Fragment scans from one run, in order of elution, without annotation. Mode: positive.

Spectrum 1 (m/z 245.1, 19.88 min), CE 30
51.9/39;56.9/41;57.9/34;58.0/34;60.5/32;62.9/33;63.0/30;63.9/35;65.1/30;65.4/32;65.5/35;68.1/37;68.1/44;68.2/43;68.2/37;72.4/37;77.4/32;77.4/37;81.7/38;92.8/32;134.1/38;182.7/34;184.4/30;216.8/36;224.2/100;233.5/37

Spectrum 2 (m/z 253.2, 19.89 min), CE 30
61.4/25;65.4/28;65.4/34;65.5/26;65.5/30;65.5/26;68.1/24;71.1/33;71.1/27;77.4/32;86.7/27;98.8/26;102.4/25;102.4/30;124.8/29;145.9/26;197.8/31;221.5/65;221.6/100;228.3/25

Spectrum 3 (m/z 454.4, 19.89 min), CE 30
58.7/13;62.9/16;64.4/14;65.5/18;68.2/15;70.2/16;71.0/13;71.0/14;71.2/14;77.4/14;88.5/14;101.4/18;110.1/14;117.5/15;138.9/16;159.2/14;166.0/13;221.1/100;227.9/14;237.3/18;240.0/13;255.7/14;295.1/15;301.5/30;423.7/14

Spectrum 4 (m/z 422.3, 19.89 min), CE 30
63.4/17;63.4/20;66.2/19;69.1/22;71.5/21;75.0/20;77.9/19;84.8/20;99.4/22;120.3/23;205.3/22;221.8/100;262.8/19;301.5/42;359.3/21;383.1/22

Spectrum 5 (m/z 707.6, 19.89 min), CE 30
57.2/26;60.5/22;60.5/22;62.9/25;65.5/24;65.5/24;65.9/24;68.1/28;77.2/24;77.4/25;105.0/20;119.2/23;151.8/26;163.0/25;223.0/100;301.5/33;428.8/27;451.8/23;522.1/29;617.4/29;671.3/25

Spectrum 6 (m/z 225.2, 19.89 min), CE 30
57.4/15;62.9/18;62.9/16;64.2/16;68.2/19;71.1/15;77.3/19;102.1/18;120.5/15;145.5/19;150.2/17;156.7/19;221.7/100

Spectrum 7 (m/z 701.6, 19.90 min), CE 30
61.7/44;62.9/46;65.4/54;65.4/42;65.5/40;65.5/49;68.2/64;68.3/54;71.0/45;71.1/62;77.4/44;87.4/43;88.6/43;97.4/45;104.9/43;144.0/40;192.4/48;192.6/42;224.9/100;237.5/41;267.2/40;301.5/47;312.2/51;393.1/45;614.1/43;616.3/43;682.7/48

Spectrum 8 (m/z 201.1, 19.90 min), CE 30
60.2/57;60.8/59;63.0/69;65.5/100;65.5/65;65.5/72;68.2/73;68.2/79;73.8/59;74.0/79;77.1/60;88.4/65;101.4/61;135.2/68;137.0/62;164.0/58;184.0/56

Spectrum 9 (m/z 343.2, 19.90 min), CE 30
52.8/31;62.9/23;63.0/28;65.4/28;65.5/37;65.9/25;68.1/27;68.1/29;74.1/29;77.3/26;81.8/27;82.3/29;88.1/28;111.5/31;124.9/29;132.5/27;145.1/28;148.2/27;216.6/31;257.2/29;290.5/27;301.5/30;301.5/100

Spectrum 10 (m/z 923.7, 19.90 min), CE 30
71.6/25;73.8/30;76.0/23;80.5/24;114.0/25;114.2/24;162.9/32;180.1/29;207.9/24;301.5/100;313.5/27;323.0/29;332.3/27;449.0/27;482.0/28;721.8/30;731.1/39;799.4/28

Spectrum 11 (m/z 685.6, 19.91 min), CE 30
63.0/47;65.4/54;65.5/49;77.2/41;77.4/46;87.9/63;93.7/45;114.2/50;141.7/44;155.8/54;301.5/100;301.5/96;439.0/50;456.8/46;592.7/55

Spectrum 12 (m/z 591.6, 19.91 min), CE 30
56.8/35;60.5/42;62.9/43;63.0/39;64.8/44;65.4/40;65.5/38;70.9/46;71.0/43;75.5/40;85.5/41;93.5/40;99.3/36;106.4/40;157.5/44;225.4/100;226.3/49;409.0/40;450.5/53;473.0/46;479.5/42

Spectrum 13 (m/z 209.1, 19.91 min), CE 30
59.7/65;61.5/57;62.9/59;62.9/100;68.1/66;71.0/71;77.2/75;82.1/61;89.4/75;89.8/58;119.4/65;126.2/61;183.8/57

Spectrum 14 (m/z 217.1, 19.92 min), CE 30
58.5/74;59.6/78;60.3/72;60.4/77;62.8/80;62.9/79;75.2/71;77.3/64;78.1/77;92.4/77;97.4/85;97.4/81;103.9/82;107.7/100;121.1/75;136.1/90;182.3/81;214.9/80

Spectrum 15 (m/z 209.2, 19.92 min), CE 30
54.2/81;65.4/86;65.5/81;65.5/98;74.0/79;74.1/100;77.2/70;77.3/78;78.5/81;80.8/82;98.6/83;117.9/91;126.9/81;130.0/100

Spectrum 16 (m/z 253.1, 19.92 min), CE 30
60.0/93;61.5/85;62.8/86;64.9/94;64.9/95;64.9/88;67.2/73;70.2/91;73.7/88;77.1/85;102.1/90;107.9/100;147.0/81;150.2/88;183.8/80;215.3/89;232.5/85

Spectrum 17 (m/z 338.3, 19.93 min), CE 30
53.1/51;60.0/45;62.4/46;63.0/46;67.6/41;70.5/48;73.5/53;73.5/52;87.7/47;136.8/54;140.9/49;172.3/52;187.4/48;224.9/100;224.9/64;306.1/58;334.5/48

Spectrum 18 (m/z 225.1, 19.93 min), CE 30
55.8/37;57.7/38;58.1/32;58.6/31;62.5/38;65.0/35;65.3/31;65.4/34;73.5/35;80.2/40;84.0/34;99.1/38;121.2/30;174.6/36;186.2/33;194.6/34;196.9/36;223.1/100;223.2/63

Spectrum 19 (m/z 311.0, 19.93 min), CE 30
58.4/21;65.7/25;65.7/27;68.4/25;68.5/22;71.2/22;71.3/26;74.3/23;74.7/21;77.6/22;102.1/27;117.7/22;117.9/23;151.3/25;159.4/23;169.9/25;218.4/27;223.1/100;270.6/24

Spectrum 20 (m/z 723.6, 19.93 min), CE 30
62.9/28;62.9/31;62.9/28;63.7/27;65.3/33;65.4/27;68.1/33;69.5/35;77.2/30;79.0/30;84.1/34;101.5/32;102.2/36;120.4/33;121.6/35;131.7/34;140.2/28;189.0/33;224.8/100;255.4/36;510.3/30;553.9/36;662.5/39

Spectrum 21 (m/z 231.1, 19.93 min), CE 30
53.2/46;57.0/38;57.2/39;58.3/38;63.0/41;68.0/47;74.1/59;77.2/48;84.5/48;106.3/44;107.5/41;119.4/42;131.7/46;136.6/48;150.3/48;159.0/45;180.6/43;204.9/47;224.9/100;224.9/54

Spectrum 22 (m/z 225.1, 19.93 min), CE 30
59.1/90;62.9/98;65.4/87;65.5/93;68.1/100;70.9/100;91.1/81;92.7/99;120.9/88;130.4/85;185.1/92;193.5/95

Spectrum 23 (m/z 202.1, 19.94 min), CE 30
51.2/70;62.8/70;62.8/70;65.3/68;65.4/90;65.4/74;65.4/69;66.3/75;68.0/85;68.1/100;68.3/69;73.5/70;75.8/83;92.6/76;102.1/61;107.3/80;112.8/64;128.6/78;168.4/66;196.2/83

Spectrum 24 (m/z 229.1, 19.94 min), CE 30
52.2/51;54.3/52;57.3/53;58.8/48;59.6/56;63.4/59;63.5/63;66.0/68;68.8/47;71.6/48;71.7/47;93.2/55;98.2/47;111.6/48;113.4/47;195.9/48;204.0/56;224.8/100;224.8/65

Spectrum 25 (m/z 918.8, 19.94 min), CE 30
65.1/29;65.6/27;65.7/32;65.7/30;68.2/32;68.3/31;68.4/32;71.3/30;71.3/30;74.4/29;75.3/27;77.4/36;78.2/33;87.6/27;120.2/30;140.2/28;144.1/33;182.1/37;220.0/33;270.9/29;301.5/100;314.9/31;454.8/31;465.1/30;873.6/37

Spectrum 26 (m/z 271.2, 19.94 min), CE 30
55.6/39;58.0/43;60.6/38;65.4/42;65.4/41;65.4/36;65.5/51;68.1/53;68.4/43;68.4/51;70.0/40;73.6/41;74.0/42;82.9/40;89.4/37;120.2/39;126.3/39;164.4/41;183.6/41;185.3/44;222.9/100;222.9/88

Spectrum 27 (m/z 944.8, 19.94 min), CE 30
65.6/45;68.6/42;74.6/41;74.8/46;81.0/43;102.5/48;139.2/39;154.0/43;172.0/47;177.6/44;301.5/100;301.5/94;384.6/48;542.1/51;629.6/46;717.2/51;940.6/48

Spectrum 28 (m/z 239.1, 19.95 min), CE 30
50.9/31;53.9/30;54.2/30;65.5/30;65.6/34;68.3/38;68.3/32;71.1/35;74.2/30;92.8/31;102.3/29;109.5/33;122.0/30;122.9/39;143.3/32;148.9/31;174.6/34;222.4/44;222.4/100;232.6/38

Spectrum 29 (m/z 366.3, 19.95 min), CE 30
52.3/36;63.0/39;73.8/37;74.3/40;77.2/34;77.6/39;81.0/43;92.6/34;99.4/36;115.3/40;118.7/40;150.7/44;204.5/39;204.7/37;225.0/34;250.5/38;257.1/41;301.5/72;301.5/100;304.5/36

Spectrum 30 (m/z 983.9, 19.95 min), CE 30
68.2/36;68.2/30;69.3/28;71.1/36;74.1/31;74.1/25;74.2/26;77.4/24;80.8/31;81.7/28;95.2/28;109.1/27;142.8/30;167.0/24;195.7/30;221.9/54;222.0/100;267.8/26;301.5/41;413.0/31;424.9/24;517.5/31

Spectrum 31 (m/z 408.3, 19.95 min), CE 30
51.6/23;61.6/24;63.1/23;68.1/29;68.1/27;88.4/24;223.3/100;281.0/22;301.5/41

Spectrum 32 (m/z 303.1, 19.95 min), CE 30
53.2/30;56.3/32;58.8/31;61.1/34;63.4/34;66.0/46;71.9/29;82.0/32;93.6/32;95.9/29;117.1/31;130.8/34;135.7/31;164.0/31;180.3/32;204.5/34;214.2/38;223.3/100;223.3/69;243.1/33;301.5/55

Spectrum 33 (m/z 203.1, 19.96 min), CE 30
54.0/64;54.5/70;55.8/69;62.9/72;62.9/62;63.1/65;63.9/64;64.9/64;65.5/74;65.5/76;68.3/81;71.2/100;74.2/62;74.2/64;80.7/83;90.1/70;92.8/74;118.6/74;149.5/94;150.6/75;171.6/70

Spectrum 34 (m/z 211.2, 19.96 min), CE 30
51.0/70;51.8/67;54.4/61;60.6/76;62.9/70;62.9/70;62.9/70;63.8/71;65.3/100;65.4/71;65.4/95;77.2/72;94.1/86;102.1/71;107.3/79;145.4/78;154.2/70;169.3/90;204.4/78

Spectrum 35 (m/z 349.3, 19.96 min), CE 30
53.3/38;55.6/41;62.7/39;64.7/39;65.4/53;68.0/57;73.0/36;77.3/43;78.6/40;84.3/44;87.0/41;92.8/36;98.1/36;101.0/40;105.5/41;169.2/41;171.9/40;196.9/42;200.5/49;225.2/100;249.2/49;258.5/38;294.4/46;301.5/56;322.0/45;332.7/40

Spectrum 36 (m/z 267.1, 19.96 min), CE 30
51.5/19;56.2/18;62.4/17;63.0/15;63.0/17;65.4/18;68.2/15;68.2/16;70.2/17;71.1/19;78.6/15;84.5/20;88.5/17;95.7/18;112.7/17;117.0/16;129.2/19;134.6/19;137.1/19;175.0/17;180.3/16;222.1/100

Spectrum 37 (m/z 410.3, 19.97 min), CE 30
54.8/24;56.3/25;62.9/26;65.5/27;68.2/31;71.1/27;76.2/25;77.4/28;84.9/25;96.8/30;110.6/22;110.9/26;125.8/27;152.7/25;161.4/36;172.6/23;239.5/26;245.6/32;247.9/29;301.5/100;318.2/26

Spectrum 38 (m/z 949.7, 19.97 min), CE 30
68.1/32;71.0/29;77.4/22;82.0/23;84.4/24;107.7/18;141.3/21;146.9/23;180.3/21;275.0/25;301.5/100;541.2/26;561.1/27;716.5/26;731.3/43

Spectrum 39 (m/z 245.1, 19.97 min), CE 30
50.2/23;57.3/22;57.4/27;65.5/25;77.4/34;92.7/24;93.1/23;137.8/23;137.9/28;140.7/26;193.5/28;199.8/26;217.2/25;223.2/100

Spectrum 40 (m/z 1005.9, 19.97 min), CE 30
71.1/15;74.1/17;86.7/16;102.1/14;194.8/14;220.7/100;220.7/35;301.5/34;335.1/17;373.8/15;502.9/15

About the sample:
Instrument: Thermo Q Exactive HF-X Orbitrap
Study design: Lipidomics of plasma lipoprotein fractions separated by size exclusion chromatography from transgenic mice carrying human PNPLA3 I148M or wild-type PNPLA3. The aim is to compare triglyceride abundance across VLDL fractions to assess VLDL secretion differences.
Preparation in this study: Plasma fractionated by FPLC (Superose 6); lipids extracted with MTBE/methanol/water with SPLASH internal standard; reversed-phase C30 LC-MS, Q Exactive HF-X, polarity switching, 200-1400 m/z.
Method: reversed phase C30, polarity switching
Run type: pooled QC
This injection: sec fraction: QC Pool; chromatography: Reversed phase; Thermo Accucore C30 (150 x 2.1 mm, 2.6 µm)
Project: Lipidomics characterization from plasma VLDL fractions isolated from human PNPLA3 wild type and human PNPLA3(I148M) knock in mice.
